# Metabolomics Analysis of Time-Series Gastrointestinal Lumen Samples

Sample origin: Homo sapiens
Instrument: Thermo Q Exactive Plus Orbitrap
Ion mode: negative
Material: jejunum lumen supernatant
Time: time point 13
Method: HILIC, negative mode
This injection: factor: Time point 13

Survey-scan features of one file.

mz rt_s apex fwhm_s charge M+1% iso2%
253.070 86 2.6e5 5 1 13 -
447.058 86 1.7e5 2 - - -
217.016 86 1.4e5 2 - - -
151.038 86 1.2e5 6 - - -
255.050 86 1.2e5 11 - - -
136.861 86 1.1e5 9 - - -
343.083 86 1.0e5 2 - - -
275.092 86 1.0e5 4 - - -
98.937 86 1.0e5 11 - - -
233.080 86 9.8e4 4 - - -
113.059 87 4.6e5 2 - - -
535.308 87 2.5e5 2 1 39 -
431.054 87 1.9e5 2 - - -
317.032 87 1.5e5 3 - - -
399.146 87 1.5e5 2 - - -
349.022 87 3.4e5 3 1 15 -
100.959 87 3.4e5 1 - - -
143.033 87 3.3e5 5 - - -
349.091 87 3.1e5 3 1 19 -
131.070 87 2.3e5 4 - - -
126.951 87 1.8e5 2 - - -
222.008 87 1.2e5 2 - - -
99.043 87 1.0e5 3 - - -
201.112 88 5.9e5 2 - - -
269.066 88 3.9e5 3 1 13 -
167.070 88 3.3e5 5 1 12 -
410.228 88 2.3e5 2 - - -
219.065 88 1.3e5 7 - - -
184.060 88 9.5e4 2 - - -
169.049 88 7.1e5 6 1 11 -
237.075 88 3.8e5 4 1 13 -
439.068 88 3.4e5 2 1 19 -
202.016 88 3.0e5 3 - - -
260.006 88 2.2e5 2 - - -
254.102 88 1.7e5 2 - - -
519.025 88 1.3e5 2 - - -
465.320 88 1.2e5 2 - - -
317.113 88 1.2e5 2 - - -
313.001 89 1.6e5 3 - - -
393.063 89 5.8e5 2 - - -
